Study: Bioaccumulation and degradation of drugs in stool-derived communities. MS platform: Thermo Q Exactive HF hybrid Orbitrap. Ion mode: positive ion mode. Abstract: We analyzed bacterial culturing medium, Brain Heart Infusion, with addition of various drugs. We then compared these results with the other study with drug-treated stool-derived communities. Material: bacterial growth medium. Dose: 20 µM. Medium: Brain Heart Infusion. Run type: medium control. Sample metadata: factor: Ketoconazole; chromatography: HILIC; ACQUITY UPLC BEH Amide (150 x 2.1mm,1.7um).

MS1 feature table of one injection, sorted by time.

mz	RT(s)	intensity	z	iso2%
394.2336	127	5.0e5	-	-
327.1412	127	4.7e5	-	-
249.1600	127	4.0e5	-	-
503.2002	127	2.4e6	1	-
257.1007	127	2.0e6	-	-
256.2022	127	1.4e6	-	-
314.1790	127	1.1e6	-	-
482.2973	127	6.8e5	-	-
134.1177	127	6.0e5	-	-
245.1290	127	4.3e5	-	-
162.1026	127	4.1e5	-	-
267.1340	127	3.9e5	-	-
238.1915	128	3.1e6	1	-
110.0715	128	3.1e6	-	-
562.3353	128	2.0e6	1	-
649.3318	128	1.3e6	1	-
82.0536	128	1.1e6	-	-
287.1709	128	1.0e6	-	-
576.3498	128	8.9e5	-	-
150.0775	128	8.3e5	-	-
261.1447	128	6.6e5	-	-
156.8353	128	4.5e5	-	-
329.0053	128	4.0e5	-	-
357.2285	128	4.0e6	1	-
169.0972	128	3.6e6	-	-
124.0871	128	3.3e6	-	-
300.1554	128	2.7e6	-	-
360.1950	128	2.4e6	-	-
528.2487	128	1.8e6	-	-
344.1818	128	1.8e6	-	-
234.1121	128	1.5e6	-	-
282.1926	128	1.3e6	-	-
350.2071	128	1.0e6	-	-
694.4131	128	9.3e5	-	-
69.7046	128	7.8e5	-	-
431.2323	128	7.6e5	-	-
282.1820	128	6.7e5	-	-
233.1033	128	6.5e5	-	-
271.1897	128	6.2e5	-	-
185.0920	128	6.1e5	-	-
538.2731	128	5.6e5	-	-
226.1183	128	5.6e5	-	-
589.3432	128	5.2e5	-	-
69.7058	128	5.0e5	-	-
387.2600	128	4.8e5	-	-
512.3443	128	4.2e5	-	-
665.3054	128	3.9e5	-	-
445.3025	128	3.6e5	-	-
497.3451	128	3.6e5	-	-
140.0899	128	4.2e6	-	-
195.1606	128	3.9e6	1	-
304.1769	128	3.8e6	-	-
83.0496	128	3.0e6	-	-
324.1455	128	2.7e6	-	-
297.1269	128	2.6e6	-	-
207.1130	128	1.2e6	-	-
67.5474	128	7.6e5	-	-
126.0551	128	7.6e5	-	-
544.3136	128	7.2e5	-	-
67.5485	128	6.1e5	-	-
386.2761	128	5.5e5	-	-
275.1058	128	5.2e5	-	-
396.2242	128	5.0e5	-	-
137.0710	128	4.7e5	-	-
155.0815	128	3.5e5	-	-
224.1758	129	2.4e6	-	-
754.4495	129	7.0e5	-	-
118.0977	129	7.0e5	-	-
176.0820	129	5.4e5	-	-
98.0716	129	4.1e5	-	-
183.1128	129	2.0e6	-	-
326.1711	129	1.2e6	-	-
202.1550	129	1.1e6	-	-
217.1546	129	7.5e5	-	-
273.1448	129	6.9e5	-	-
346.1608	129	6.5e5	-	-
484.3138	129	4.7e5	-	-
524.3445	130	2.2e6	-	-
294.1674	130	1.5e6	-	-
76.0762	130	1.2e6	-	-
335.0437	130	1.1e6	-	-
550.3352	130	1.1e6	-	-
117.1025	130	1.0e6	-	-
479.2867	130	9.5e5	-	-
214.1072	130	9.0e5	-	-
513.2683	130	8.1e5	-	-
549.3398	130	7.9e5	-	-
271.1403	130	3.6e5	-	-
157.1336	130	3.4e5	-	-
293.1723	130	2.7e6	-	-
725.3987	130	2.7e6	1	-
229.1549	130	1.3e6	-	-
158.0965	130	9.3e5	-	-
374.2761	130	7.0e5	-	-
673.4033	130	6.6e5	-	-
82.0536	130	6.5e5	-	-
273.0747	130	6.3e5	-	-
253.1185	130	5.8e5	-	-
473.2760	130	4.9e5	-	-
560.2832	130	4.8e5	-	-
529.2448	130	4.6e5	-	-
546.3277	130	4.2e5	-	-
316.2232	130	4.4e6	1	-
386.1685	130	2.7e6	-	-
581.3656	130	1.4e6	-	-
173.1285	130	1.3e6	-	-
657.3970	130	9.1e5	1	-
422.2400	130	8.1e5	-	-
792.4409	130	6.9e5	-	-
732.4655	130	5.4e5	-	-
224.1506	130	5.1e5	-	-
253.1543	130	4.5e5	-	-
362.2081	131	4.1e6	1	-
631.3199	131	3.5e6	1	-
221.1035	131	2.6e6	-	-
86.0968	131	2.4e6	-	-
433.2449	131	7.8e5	-	-
413.2759	131	7.2e5	-	-
315.1917	131	7.1e5	-	-
525.3479	131	7.0e5	-	-
243.1834	131	5.7e5	-	-
220.1083	131	4.2e5	-	-
314.1490	131	4.1e5	-	-
393.2359	131	3.4e6	-	-
276.1708	131	3.3e6	-	-
638.3874	131	2.5e6	-	-
282.1562	131	1.3e6	-	-
378.1660	131	1.2e6	-	-
399.2600	131	1.2e6	-	-
305.1499	131	1.1e6	-	-
225.1599	131	9.9e5	-	-
259.1655	131	9.2e5	-	-
602.3662	131	8.6e5	-	-
399.2729	131	6.5e5	-	-
289.2238	131	5.8e5	-	-
361.1983	131	5.6e5	-	-
99.3007	131	5.5e5	-	-
401.2761	131	5.3e5	-	-
60.5460	131	5.2e5	-	-
498.3289	131	3.9e5	-	-
60.5469	131	3.8e5	-	-
228.0689	131	3.7e5	-	-
170.0812	131	3.4e5	-	-
455.2618	132	4.3e6	1	-
213.1234	132	4.2e6	1	-
207.0878	132	3.7e6	-	-
229.0641	132	2.2e6	-	-
303.1062	132	2.2e6	-	-
376.1605	132	1.9e6	-	-
461.3339	132	1.8e6	1	-
258.1087	132	1.8e6	-	-
181.0972	132	1.2e6	-	-
210.1602	132	1.2e6	-	-
548.2581	132	1.1e6	-	-
126.0664	132	1.1e6	-	-
618.3616	132	8.6e5	-	-
355.1615	132	7.8e5	-	-
210.1355	132	7.6e5	-	-
414.2353	132	7.0e5	-	-
351.2023	132	6.7e5	-	-
379.1979	132	6.4e5	-	-
181.0720	132	5.7e5	-	-
349.1760	132	5.6e5	-	-
477.2711	132	5.6e5	1	-
240.1231	132	5.6e5	-	-
519.2929	132	5.2e5	-	-
436.2193	132	5.1e5	-	-
219.1240	132	4.6e5	-	-
62.0357	132	4.5e5	-	-
99.3026	132	4.5e5	-	-
394.1765	132	4.5e5	-	-
317.1711	132	4.4e5	-	-
724.4015	132	3.8e5	-	-
228.1345	132	3.7e5	-	-
251.1141	132	3.5e6	-	-
115.0869	132	3.0e6	-	-
185.1285	132	2.5e6	-	-
239.1390	132	2.0e6	-	-
153.0540	132	1.7e6	-	-
604.3456	132	1.7e6	1	-
271.1653	132	1.4e6	-	-
88.0761	132	1.3e6	-	-
268.1041	132	1.2e6	-	-
236.1759	132	1.2e6	-	-
547.2977	132	1.1e6	-	-
225.0871	132	9.7e5	-	-
232.1677	132	9.3e5	-	-
346.2341	132	9.3e5	1	-
335.1460	132	8.9e5	-	-
185.0922	132	8.9e5	-	-
428.2505	132	8.6e5	-	-
258.1339	132	8.2e5	-	-
358.2087	132	8.1e5	-	-
441.2233	132	7.8e5	1	-
302.1712	132	7.5e5	-	-
259.1290	132	6.8e5	-	-
182.0813	132	6.7e5	-	-
135.0303	132	6.1e5	-	-
172.9564	132	6.0e5	-	-
145.1336	132	5.8e5	-	-
350.2077	132	5.1e5	-	-
264.2434	132	4.7e5	-	-
720.3817	132	4.6e5	-	-
415.2191	132	4.6e5	-	-
507.2090	132	4.2e5	-	-
170.0925	132	3.9e5	-	-
504.2913	132	3.8e5	-	-
404.1331	133	3.0e6	1	-
689.4348	133	2.7e6	1	10
358.1430	133	2.2e6	1	-
240.1707	133	1.5e6	-	-
209.1286	133	1.2e6	-	-
140.0819	133	1.2e6	-	-
484.3131	133	9.7e5	1	-
429.2348	133	7.8e5	-	-
232.1291	133	6.3e5	-	-
250.1187	133	6.1e5	-	-
123.0555	133	5.8e5	-	-
150.0584	133	5.7e5	-	-
183.0765	133	5.6e5	-	-
199.1079	133	5.5e5	-	-
132.5722	133	5.1e5	-	-
484.2775	133	4.8e5	-	-
552.2796	133	4.0e5	-	-
258.1450	133	4.0e5	-	-
286.1760	133	3.9e5	-	-
188.1393	133	3.9e5	-	-
273.1560	133	3.7e5	-	-
368.2183	133	3.5e5	-	-
344.1817	133	2.8e6	1	-
235.0748	133	2.1e6	-	-
225.1235	133	1.4e6	-	-
317.1819	133	1.0e6	-	-
279.6678	133	6.3e5	-	-
291.1341	133	4.3e5	-	-
653.3392	133	3.9e5	-	-
318.1661	133	3.9e5	-	-
419.2323	133	1.9e6	1	-
345.2212	133	1.5e6	2	-
203.1294	133	9.5e5	-	-
193.0973	133	6.5e5	-	-
162.0761	133	5.4e5	-	-
483.2873	133	4.1e5	-	-
338.1824	134	2.2e6	1	-
233.1034	134	1.7e6	-	-
329.1498	134	1.2e6	-	-
279.0981	134	1.1e6	-	-
474.2348	134	8.7e5	1	-
228.1231	134	6.7e5	-	-
334.1397	134	4.8e5	-	-
272.1240	134	3.8e5	-	-
713.0673	134	3.1e6	1	81
343.1878	134	2.8e6	1	-
711.0701	134	2.7e6	1	-
717.0612	134	1.4e6	-	-
709.0731	134	1.2e6	-	-
719.0584	134	6.2e5	-	-
226.1185	134	5.0e5	-	-
340.0474	134	4.8e5	-	-
338.0503	134	4.8e5	-	-
444.0566	134	4.6e5	-	-
446.0539	134	4.3e5	-	-
499.0575	134	4.2e5	-	-
707.0761	134	3.5e5	-	-
63.5395	135	4.0e6	-	-
132.0656	135	2.3e6	-	-
146.0812	135	1.5e6	-	-
229.0833	135	7.4e5	-	-
332.1275	135	6.7e5	-	-
288.1346	135	3.4e5	-	-
202.0823	135	2.6e6	-	-
160.1081	135	2.3e6	-	-
247.1079	135	2.0e6	-	-
490.2760	135	1.3e6	-	-
375.1912	135	1.2e6	-	-
157.1084	135	1.0e6	-	-
84.9117	135	9.8e5	-	-
185.0557	135	9.7e5	-	-
213.0869	135	4.5e5	-	-
130.0500	135	4.5e5	-	-
273.1918	135	1.9e6	-	-
63.7905	135	1.6e6	-	-
263.0246	135	1.5e6	-	-
63.7914	135	9.9e5	-	-
371.1928	135	7.7e5	-	-
288.1558	135	5.4e5	-	-
249.1237	135	4.6e5	-	-
237.1345	135	4.3e5	-	-
141.1023	136	3.6e6	-	-
216.0979	136	3.0e6	-	-
196.0968	136	2.7e6	-	-
408.2239	136	1.7e6	-	-
287.1716	136	1.5e6	-	-
253.0298	136	1.4e6	-	-
159.1241	136	1.3e6	-	-
167.0816	136	1.1e6	-	-
199.0715	136	1.1e6	-	-
336.1920	136	1.0e6	-	-
235.1440	136	6.5e5	-	-
181.1083	136	5.4e5	-	-
86.9090	136	4.3e5	-	-
227.1391	136	3.4e6	1	-
260.1430	136	3.4e6	-	-
84.0812	136	2.4e6	-	-
114.8929	136	1.7e6	-	-
215.1392	136	1.1e6	-	-
601.3339	136	9.2e5	-	-
417.2167	136	9.1e5	-	-
213.1597	136	6.8e5	-	-
272.1607	136	4.6e5	-	-
145.1084	137	1.8e6	-	-
269.1261	137	1.1e6	-	-
96.3098	137	9.7e5	-	-
268.2023	137	7.7e5	-	-
468.2457	137	4.4e5	-	-
210.1286	137	3.7e6	-	-
146.0601	137	3.3e6	-	-
144.0809	137	3.1e6	-	-
159.0918	137	2.4e6	-	-
206.0947	137	1.5e6	-	-
301.0952	137	1.3e6	-	-
477.2382	137	1.1e6	-	-
192.0957	137	8.4e5	-	-
515.1935	137	8.2e5	-	-
96.3117	137	8.1e5	-	-
537.1544	137	6.4e5	-	-
167.0833	137	4.4e6	-	-
91.0546	137	4.1e6	-	-
484.0442	137	3.5e6	-	-
499.1989	137	3.2e6	1	-
664.1917	137	2.7e6	-	-
132.0809	137	2.2e6	-	-
553.3348	137	2.0e6	-	-
315.9307	137	2.0e6	-	-
315.1819	137	1.6e6	-	-
545.1178	137	1.5e6	-	-
207.1129	137	1.4e6	-	-
93.0703	137	1.3e6	-	-
77.0394	137	1.2e6	-	-
121.0780	137	1.2e6	-	-
354.9413	137	1.0e6	-	-
169.0938	137	8.9e5	-	-
317.9279	137	8.3e5	-	-
121.0650	137	8.2e5	-	-
148.0758	137	7.3e5	-	-
117.0577	137	6.7e5	-	-
240.1455	137	5.8e5	-	-
104.0627	137	3.8e5	-	-
130.0652	138	2.6e6	-	-
528.9946	138	2.5e6	-	-
165.4883	138	1.4e6	-	-
166.6875	138	1.3e6	-	-
190.0863	138	1.1e6	-	-
353.1374	138	1.1e6	-	-
327.9577	138	9.6e5	-	-
607.1691	138	8.9e5	-	-
60.4989	138	8.2e5	-	-
60.4998	138	7.5e5	-	-
102.0467	138	5.0e5	-	-
206.8859	138	3.4e6	-	-
409.9209	138	3.3e6	-	-
252.0455	138	2.1e6	-	-
404.1350	138	1.7e6	-	-
124.9228	138	1.7e6	-	-
244.0929	138	1.6e6	-	-
591.2904	138	1.6e6	-	-
302.1500	138	1.4e6	-	-
201.0888	138	1.2e6	-	-
471.2008	138	1.2e6	-	-
411.9185	138	1.2e6	-	-
146.1652	138	1.1e6	-	-
331.1168	138	1.0e6	-	-
629.2469	138	5.7e5	-	-
314.2072	138	5.5e5	-	-
131.1180	139	4.8e6	-	-
290.8474	139	3.7e6	-	-
282.0488	139	3.7e6	-	-
411.0486	139	2.9e6	-	-
433.2447	139	2.8e6	1	-
100.0760	139	2.0e6	-	-
399.2603	139	2.0e6	-	-
437.2161	139	1.5e6	-	-
117.1024	139	1.3e6	-	-
292.8454	139	1.1e6	-	-
112.0508	139	1.1e6	-	-
79.9902	139	6.6e5	-	-
377.0643	139	4.6e6	-	-
375.9365	139	4.1e6	-	-
254.0538	139	3.9e6	-	-
427.2188	139	1.7e6	-	-
293.9734	139	1.5e6	-	-
114.0915	139	1.4e6	-	-
173.1286	139	2.9e6	-	-
132.5284	139	2.5e6	-	-
131.6776	139	2.1e6	-	-
459.8979	139	1.6e6	-	-
465.1749	139	1.2e6	-	-
461.0256	139	1.1e6	-	-
345.1844	139	1.1e6	-	-
469.1884	139	8.5e5	-	-
